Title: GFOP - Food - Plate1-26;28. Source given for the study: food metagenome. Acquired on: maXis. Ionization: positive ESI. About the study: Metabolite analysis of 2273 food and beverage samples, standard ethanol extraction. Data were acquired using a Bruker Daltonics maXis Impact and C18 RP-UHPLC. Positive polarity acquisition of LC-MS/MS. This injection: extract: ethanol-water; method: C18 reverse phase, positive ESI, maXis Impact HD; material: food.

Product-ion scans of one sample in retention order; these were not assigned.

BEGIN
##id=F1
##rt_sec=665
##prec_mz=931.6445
| M/Z | Abundance |
| --- | --- |
| 931.643 | 100.0 |
| 447.295 | 5.2 |
| 621.415 | 4.6 |
| 563.380 | 4.4 |
| 679.454 | 3.8 |
| 795.549 | 3.7 |
| 117.090 | 3.5 |
| 389.249 | 3.2 |
| 175.134 | 3.0 |
| 186.122 | 2.9 |
| 737.487 | 2.8 |
| 215.153 | 2.4 |
| 853.580 | 2.3 |
| 264.176 | 2.3 |
| 929.165 | 2.2 |
| 505.339 | 2.0 |
| 157.119 | 1.9 |
| 564.341 | 1.8 |
| 157.098 | 1.7 |
| 331.222 | 1.6 |
END

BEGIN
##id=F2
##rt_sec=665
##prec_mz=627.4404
| M/Z | Abundance |
| --- | --- |
| 505.331 | 100.0 |
| 447.289 | 98.5 |
| 438.294 | 89.1 |
| 624.019 | 86.9 |
| 371.237 | 86.1 |
| 621.416 | 80.3 |
| 563.375 | 70.8 |
| 389.248 | 69.3 |
| 400.260 | 62.8 |
| 380.249 | 59.9 |
| 496.325 | 58.4 |
| 554.393 | 58.4 |
END

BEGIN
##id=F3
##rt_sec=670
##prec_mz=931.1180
| M/Z | Abundance |
| --- | --- |
| 931.122 | 100.0 |
| 475.283 | 6.6 |
| 928.148 | 5.9 |
| 87.044 | 5.2 |
| 929.145 | 5.1 |
| 591.368 | 5.0 |
| 928.635 | 5.0 |
| 707.450 | 4.9 |
| 533.333 | 4.1 |
| 235.156 | 4.0 |
| 534.332 | 3.5 |
| 823.560 | 3.5 |
| 417.248 | 3.4 |
| 649.410 | 2.9 |
| 824.534 | 2.8 |
| 622.417 | 2.7 |
END

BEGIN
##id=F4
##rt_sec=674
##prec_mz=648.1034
| M/Z | Abundance |
| --- | --- |
| 648.106 | 100.0 |
| 264.269 | 10.6 |
| 409.261 | 5.4 |
| 447.290 | 4.6 |
| 621.413 | 4.1 |
| 438.286 | 4.0 |
| 380.246 | 3.7 |
| 331.208 | 3.3 |
| 117.091 | 2.9 |
| 282.273 | 2.9 |
END

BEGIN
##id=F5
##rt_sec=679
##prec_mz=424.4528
| M/Z | Abundance |
| --- | --- |
| 424.452 | 100.0 |
| 200.201 | 11.1 |
| 172.170 | 3.8 |
| 284.296 | 2.1 |
| 256.264 | 2.0 |
END

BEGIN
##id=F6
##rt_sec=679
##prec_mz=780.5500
| M/Z | Abundance |
| --- | --- |
| 184.072 | 100.0 |
| 780.553 | 91.1 |
| 146.980 | 55.7 |
| 721.478 | 54.0 |
| 597.486 | 42.7 |
| 575.503 | 24.3 |
| 722.481 | 21.6 |
| 598.492 | 21.5 |
| 778.541 | 15.3 |
| 645.489 | 12.6 |
| 576.506 | 9.3 |
| 185.075 | 7.7 |
| 743.460 | 6.3 |
| 623.511 | 5.2 |
| 263.236 | 4.7 |
| 723.477 | 4.7 |
| 164.007 | 4.3 |
| 599.486 | 4.2 |
| 465.234 | 4.2 |
| 724.489 | 3.8 |
| 86.096 | 3.3 |
END

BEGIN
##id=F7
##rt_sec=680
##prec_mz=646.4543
| M/Z | Abundance |
| --- | --- |
| 447.293 | 100.0 |
| 496.332 | 99.5 |
| 380.250 | 98.4 |
| 563.382 | 85.6 |
| 621.415 | 82.0 |
| 505.330 | 73.8 |
| 264.268 | 70.3 |
| 438.284 | 57.4 |
| 351.228 | 54.9 |
| 186.120 | 53.9 |
| 525.341 | 49.2 |
| 313.196 | 43.1 |
| 467.307 | 41.0 |
| 87.045 | 39.5 |
END

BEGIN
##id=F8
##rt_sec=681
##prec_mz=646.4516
| M/Z | Abundance |
| --- | --- |
| 264.268 | 100.0 |
| 447.291 | 75.4 |
| 496.322 | 53.8 |
| 505.338 | 53.8 |
| 621.427 | 51.3 |
| 389.247 | 46.6 |
| 563.379 | 41.9 |
| 438.286 | 40.3 |
| 525.353 | 39.8 |
| 313.199 | 39.4 |
| 409.270 | 35.2 |
| 157.103 | 33.9 |
| 342.218 | 32.6 |
| 409.768 | 32.6 |
END

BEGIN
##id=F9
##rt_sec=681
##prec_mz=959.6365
| M/Z | Abundance |
| --- | --- |
| 959.638 | 100.0 |
| 707.456 | 6.0 |
| 117.089 | 5.4 |
| 649.419 | 5.4 |
| 881.593 | 5.4 |
| 533.333 | 5.4 |
| 823.538 | 5.4 |
| 233.172 | 5.2 |
| 621.428 | 5.2 |
| 200.122 | 5.0 |
| 186.125 | 4.9 |
| 389.252 | 4.7 |
| 475.287 | 4.7 |
| 957.651 | 4.5 |
| 417.242 | 4.3 |
| 824.550 | 4.2 |
| 591.366 | 3.9 |
| 957.162 | 3.9 |
| 738.493 | 3.4 |
| 737.490 | 3.4 |
| 563.384 | 3.3 |
END

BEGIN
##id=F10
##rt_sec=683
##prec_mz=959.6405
| M/Z | Abundance |
| --- | --- |
| 959.638 | 100.0 |
| 957.661 | 9.5 |
| 823.537 | 9.1 |
| 87.044 | 9.0 |
| 563.385 | 8.2 |
| 157.123 | 7.1 |
| 957.161 | 7.1 |
| 911.633 | 6.7 |
| 533.322 | 6.0 |
| 621.423 | 5.7 |
| 765.505 | 4.7 |
| 186.118 | 4.6 |
| 476.294 | 4.5 |
END

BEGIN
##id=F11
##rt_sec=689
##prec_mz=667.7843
| M/Z | Abundance |
| --- | --- |
| 667.787 | 100.0 |
| 496.320 | 3.5 |
| 563.381 | 3.0 |
| 496.830 | 2.9 |
| 467.816 | 2.9 |
| 622.027 | 2.9 |
END

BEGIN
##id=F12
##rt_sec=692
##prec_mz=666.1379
| M/Z | Abundance |
| --- | --- |
| 409.268 | 100.0 |
| 621.420 | 98.4 |
| 389.249 | 88.4 |
| 563.375 | 79.5 |
| 467.306 | 68.4 |
| 322.197 | 56.8 |
| 447.290 | 55.8 |
| 496.328 | 54.7 |
| 87.045 | 52.1 |
| 351.230 | 48.4 |
| 505.324 | 41.6 |
| 438.288 | 40.5 |
END

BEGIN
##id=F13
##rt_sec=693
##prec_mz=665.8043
| M/Z | Abundance |
| --- | --- |
| 409.266 | 100.0 |
| 438.287 | 63.0 |
| 447.296 | 59.3 |
| 467.307 | 55.1 |
| 380.243 | 46.9 |
| 389.253 | 38.4 |
| 505.336 | 35.9 |
| 563.367 | 34.5 |
| 621.419 | 34.2 |
| 487.325 | 33.1 |
| 417.243 | 31.6 |
| 380.747 | 31.1 |
| 525.352 | 30.8 |
| 342.226 | 29.7 |
| 496.330 | 27.7 |
| 175.132 | 26.6 |
| 215.141 | 26.6 |
| 409.765 | 25.4 |
| 554.373 | 25.4 |
| 233.172 | 25.1 |
| 423.267 | 24.3 |
| 429.248 | 23.4 |
| 467.809 | 23.4 |
END

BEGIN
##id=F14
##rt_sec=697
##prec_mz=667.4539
| M/Z | Abundance |
| --- | --- |
| 667.452 | 100.0 |
| 438.290 | 5.4 |
| 563.374 | 3.7 |
| 447.292 | 3.4 |
| 496.332 | 3.2 |
| 342.214 | 2.1 |
| 583.394 | 2.1 |
| 313.199 | 2.0 |
| 389.249 | 2.0 |
| 380.246 | 2.0 |
| 351.221 | 1.9 |
| 525.355 | 1.8 |
| 600.535 | 1.8 |
| 371.235 | 1.7 |
| 467.309 | 1.5 |
| 467.813 | 1.5 |
| 409.274 | 1.5 |
| 505.341 | 1.5 |
| 601.520 | 1.4 |
| 554.871 | 1.4 |
END

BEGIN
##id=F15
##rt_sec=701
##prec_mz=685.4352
| M/Z | Abundance |
| --- | --- |
| 685.435 | 100.0 |
| 609.395 | 0.6 |
END

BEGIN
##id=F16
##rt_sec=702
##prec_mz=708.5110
| M/Z | Abundance |
| --- | --- |
| 607.391 | 100.0 |
| 551.328 | 94.4 |
| 663.453 | 90.9 |
| 495.265 | 70.1 |
| 664.457 | 46.4 |
| 608.393 | 41.4 |
| 552.330 | 34.3 |
| 708.509 | 29.9 |
| 496.269 | 21.6 |
| 439.203 | 9.5 |
| 665.460 | 8.8 |
| 609.395 | 7.2 |
| 553.335 | 6.4 |
| 497.270 | 4.2 |
| 440.208 | 3.5 |
END

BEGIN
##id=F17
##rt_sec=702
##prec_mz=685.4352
| M/Z | Abundance |
| --- | --- |
| 685.435 | 100.0 |
| 609.394 | 0.5 |
END

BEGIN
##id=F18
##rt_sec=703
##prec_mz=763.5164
| M/Z | Abundance |
| --- | --- |
| 101.071 | 100.0 |
| 623.503 | 80.4 |
| 184.073 | 49.7 |
| 624.506 | 28.7 |
| 185.072 | 12.9 |
| 313.273 | 8.9 |
| 239.236 | 7.9 |
| 625.523 | 5.8 |
| 102.075 | 4.5 |
| 186.077 | 4.3 |
| 607.390 | 4.0 |
| 760.568 | 4.0 |
| 354.274 | 3.6 |
| 759.575 | 3.2 |
| 146.979 | 3.1 |
END

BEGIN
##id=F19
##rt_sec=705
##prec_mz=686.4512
| M/Z | Abundance |
| --- | --- |
| 686.449 | 100.0 |
| 649.412 | 7.2 |
| 496.331 | 7.0 |
| 447.285 | 6.3 |
| 157.123 | 5.2 |
| 467.808 | 5.2 |
| 467.312 | 4.7 |
| 539.852 | 4.7 |
| 671.113 | 4.6 |
| 417.245 | 4.3 |
| 671.450 | 4.3 |
| 380.249 | 4.1 |
| 670.784 | 4.1 |
END

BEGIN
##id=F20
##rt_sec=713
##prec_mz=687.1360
| M/Z | Abundance |
| --- | --- |
| 687.136 | 100.0 |
| 685.432 | 4.7 |
| 467.307 | 2.8 |
| 679.456 | 2.8 |
| 438.285 | 2.7 |
| 447.295 | 2.5 |
| 409.267 | 2.3 |
| 621.422 | 2.3 |
| 563.374 | 2.0 |
| 351.225 | 2.0 |
| 554.365 | 1.6 |
| 409.769 | 1.6 |
| 331.210 | 1.5 |
| 496.326 | 1.4 |
| 175.132 | 1.2 |
| 525.354 | 1.2 |
| 496.839 | 1.1 |
| 389.259 | 1.1 |
| 117.090 | 1.1 |
| 505.337 | 1.1 |
| 622.425 | 1.1 |
| 438.789 | 1.0 |
| 380.239 | 1.0 |
| 685.490 | 1.0 |
END

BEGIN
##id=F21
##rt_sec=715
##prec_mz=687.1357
| M/Z | Abundance |
| --- | --- |
| 687.138 | 100.0 |
| 409.265 | 3.5 |
| 685.441 | 3.5 |
| 467.314 | 3.0 |
| 679.467 | 2.7 |
| 505.339 | 2.6 |
| 496.331 | 2.3 |
| 447.297 | 2.0 |
| 563.384 | 1.8 |
| 438.285 | 1.7 |
| 621.421 | 1.7 |
| 525.347 | 1.6 |
| 467.808 | 1.5 |
| 313.203 | 1.5 |
| 157.120 | 1.4 |
| 438.779 | 1.4 |
| 554.381 | 1.3 |
| 186.124 | 1.3 |
| 380.752 | 1.3 |
| 496.832 | 1.2 |
| 390.249 | 1.1 |
| 389.250 | 1.1 |
| 400.263 | 1.1 |
| 233.171 | 1.0 |
| 400.760 | 1.0 |
| 670.773 | 1.0 |
END

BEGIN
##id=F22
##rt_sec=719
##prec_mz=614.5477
| M/Z | Abundance |
| --- | --- |
| 614.549 | 100.0 |
| 236.235 | 1.4 |
END

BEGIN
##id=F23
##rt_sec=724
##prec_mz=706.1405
| M/Z | Abundance |
| --- | --- |
| 706.141 | 100.0 |
| 640.566 | 9.3 |
| 394.249 | 8.8 |
| 438.286 | 8.0 |
| 533.332 | 6.1 |
| 380.247 | 5.3 |
| 691.140 | 4.9 |
| 563.377 | 4.7 |
| 525.356 | 4.5 |
END

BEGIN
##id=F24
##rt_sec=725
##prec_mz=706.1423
| M/Z | Abundance |
| --- | --- |
| 706.145 | 100.0 |
| 690.132 | 4.2 |
| 467.312 | 3.9 |
| 394.238 | 3.5 |
| 496.321 | 3.3 |
| 380.248 | 3.3 |
| 690.459 | 3.3 |
| 533.327 | 2.8 |
END

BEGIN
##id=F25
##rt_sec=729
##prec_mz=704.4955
| M/Z | Abundance |
| --- | --- |
| 679.451 | 100.0 |
| 467.307 | 90.7 |
| 447.292 | 84.4 |
| 438.293 | 60.7 |
| 389.255 | 54.4 |
| 409.270 | 47.0 |
| 505.344 | 45.6 |
| 496.332 | 39.6 |
| 351.231 | 36.3 |
| 525.338 | 34.4 |
| 563.372 | 33.3 |
| 380.244 | 28.9 |
| 467.812 | 28.5 |
END

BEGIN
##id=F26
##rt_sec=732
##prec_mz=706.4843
| M/Z | Abundance |
| --- | --- |
| 706.482 | 100.0 |
| 525.345 | 2.8 |
| 447.295 | 2.6 |
| 117.090 | 2.6 |
| 409.264 | 2.2 |
| 554.368 | 2.0 |
| 467.302 | 1.9 |
| 438.287 | 1.9 |
| 389.255 | 1.5 |
| 505.328 | 1.5 |
| 679.460 | 1.5 |
| 467.812 | 1.4 |
| 583.400 | 1.3 |
| 409.773 | 1.3 |
| 621.417 | 1.3 |
| 313.195 | 1.2 |
| 157.100 | 1.1 |
| 496.324 | 1.1 |
| 351.718 | 1.0 |
END

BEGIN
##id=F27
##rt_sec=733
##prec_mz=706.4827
| M/Z | Abundance |
| --- | --- |
| 706.483 | 100.0 |
| 438.287 | 5.3 |
| 409.267 | 3.0 |
| 380.245 | 2.7 |
| 438.792 | 2.6 |
| 621.410 | 1.8 |
| 563.382 | 1.8 |
| 447.293 | 1.7 |
| 467.308 | 1.5 |
| 496.339 | 1.5 |
| 505.336 | 1.4 |
| 525.851 | 1.4 |
| 351.225 | 1.3 |
| 496.818 | 1.3 |
| 680.466 | 1.2 |
| 313.199 | 1.2 |
| 342.212 | 1.2 |
| 467.816 | 1.1 |
END

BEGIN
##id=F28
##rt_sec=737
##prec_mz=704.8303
| M/Z | Abundance |
| --- | --- |
| 438.295 | 100.0 |
| 467.811 | 77.8 |
| 447.293 | 72.2 |
| 409.264 | 68.3 |
| 380.247 | 66.7 |
| 467.303 | 54.4 |
| 157.103 | 52.8 |
| 186.123 | 49.4 |
| 505.326 | 46.1 |
| 409.767 | 42.2 |
END

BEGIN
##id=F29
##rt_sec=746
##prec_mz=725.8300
| M/Z | Abundance |
| --- | --- |
| 725.829 | 100.0 |
| 685.431 | 5.4 |
| 554.376 | 4.4 |
| 371.241 | 3.9 |
END

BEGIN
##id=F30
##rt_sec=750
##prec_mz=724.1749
| M/Z | Abundance |
| --- | --- |
| 409.263 | 100.0 |
| 438.287 | 95.8 |
| 467.307 | 95.2 |
| 438.786 | 89.6 |
| 447.293 | 82.1 |
| 117.092 | 76.6 |
| 685.428 | 64.8 |
| 215.142 | 60.0 |
END

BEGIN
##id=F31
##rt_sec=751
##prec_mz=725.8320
| M/Z | Abundance |
| --- | --- |
| 725.829 | 100.0 |
| 447.294 | 4.2 |
| 409.271 | 3.5 |
| 389.254 | 2.7 |
| 380.247 | 2.7 |
| 438.286 | 2.5 |
| 496.324 | 2.5 |
| 467.300 | 2.2 |
| 452.298 | 1.8 |
| 554.385 | 1.8 |
| 685.428 | 1.8 |
| 236.237 | 1.7 |
END

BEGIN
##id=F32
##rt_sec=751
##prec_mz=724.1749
| M/Z | Abundance |
| --- | --- |
| 389.250 | 100.0 |
| 496.330 | 96.5 |
| 438.285 | 94.4 |
| 525.352 | 85.9 |
| 87.044 | 80.3 |
| 467.813 | 79.6 |
| 685.438 | 76.1 |
| 380.748 | 71.8 |
| 236.232 | 71.1 |
| 554.376 | 68.3 |
| 467.309 | 62.7 |
| 342.221 | 61.3 |
| 409.764 | 59.1 |
| 117.091 | 57.8 |
END

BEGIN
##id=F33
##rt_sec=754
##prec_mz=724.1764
| M/Z | Abundance |
| --- | --- |
| 409.263 | 100.0 |
| 467.302 | 74.6 |
| 438.293 | 74.1 |
| 563.376 | 65.7 |
| 380.247 | 62.5 |
| 371.240 | 53.7 |
| 157.103 | 52.3 |
| 447.289 | 52.3 |
| 496.335 | 49.5 |
| 389.250 | 47.2 |
| 679.453 | 43.5 |
| 685.430 | 41.2 |
| 380.751 | 40.3 |
| 554.361 | 37.0 |
| 525.349 | 36.1 |
| 525.847 | 35.6 |
END

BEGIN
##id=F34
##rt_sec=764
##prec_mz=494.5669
| M/Z | Abundance |
| --- | --- |
| 494.566 | 100.0 |
| 492.548 | 11.3 |
END

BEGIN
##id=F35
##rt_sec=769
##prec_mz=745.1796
| M/Z | Abundance |
| --- | --- |
| 745.180 | 100.0 |
| 164.007 | 5.4 |
| 438.299 | 5.4 |
| 701.458 | 5.2 |
| 603.538 | 4.3 |
END

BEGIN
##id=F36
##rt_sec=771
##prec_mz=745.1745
| M/Z | Abundance |
| --- | --- |
| 745.177 | 100.0 |
| 467.312 | 4.6 |
| 496.337 | 4.6 |
| 164.007 | 4.5 |
| 612.423 | 3.8 |
| 409.265 | 3.7 |
| 737.493 | 3.7 |
| 554.369 | 3.4 |
END

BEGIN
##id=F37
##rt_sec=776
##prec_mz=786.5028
| M/Z | Abundance |
| --- | --- |
| 786.506 | 100.0 |
| 645.482 | 96.4 |
| 184.072 | 91.1 |
| 743.462 | 70.7 |
| 164.007 | 53.9 |
| 649.520 | 42.8 |
| 646.481 | 38.7 |
| 744.466 | 30.0 |
| 623.505 | 28.5 |
| 120.965 | 23.4 |
| 650.518 | 19.5 |
| 729.480 | 17.1 |
| 146.979 | 17.0 |
| 624.514 | 14.5 |
| 784.572 | 8.9 |
| 783.562 | 8.9 |
| 782.564 | 8.7 |
| 487.214 | 8.1 |
| 745.478 | 8.0 |
| 647.499 | 7.4 |
| 730.481 | 6.9 |
| 433.225 | 6.7 |
| 185.078 | 5.9 |
| 724.494 | 5.9 |
| 764.496 | 5.6 |
END

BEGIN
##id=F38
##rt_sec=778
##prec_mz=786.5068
| M/Z | Abundance |
| --- | --- |
| 184.072 | 100.0 |
| 645.484 | 96.1 |
| 786.506 | 80.2 |
| 649.518 | 71.7 |
| 164.007 | 45.5 |
| 743.461 | 43.6 |
| 646.490 | 38.9 |
| 623.505 | 27.6 |
| 650.518 | 24.8 |
| 744.466 | 22.9 |
| 120.966 | 19.2 |
| 624.507 | 12.3 |
| 729.481 | 10.3 |
| 146.980 | 9.9 |
| 647.488 | 8.4 |
| 745.468 | 8.3 |
| 487.219 | 7.0 |
| 185.075 | 6.9 |
| 663.499 | 6.9 |
| 415.220 | 6.6 |
| 784.586 | 6.3 |
| 385.272 | 5.6 |
| 339.287 | 5.5 |
| 145.997 | 5.3 |
| 625.508 | 5.3 |
| 664.506 | 4.1 |
| 783.547 | 4.1 |
| 782.547 | 4.1 |
END

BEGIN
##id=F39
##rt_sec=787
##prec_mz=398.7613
| M/Z | Abundance |
| --- | --- |
| 337.206 | 100.0 |
| 319.194 | 44.0 |
| 367.196 | 27.3 |
| 338.208 | 21.7 |
| 355.212 | 16.0 |
| 331.216 | 13.5 |
| 163.013 | 13.1 |
| 313.207 | 10.3 |
| 125.001 | 9.9 |
| 184.073 | 9.5 |
| 115.960 | 9.1 |
| 86.097 | 7.7 |
| 341.174 | 5.7 |
| 343.193 | 5.1 |
| 368.199 | 4.8 |
| 116.972 | 4.8 |
| 180.956 | 4.2 |
| 198.968 | 4.0 |
| 295.195 | 3.8 |
| 216.978 | 3.8 |
| 167.031 | 3.7 |
| 228.976 | 3.7 |
| 181.028 | 3.4 |
| 271.981 | 3.4 |
| 136.931 | 3.3 |
END
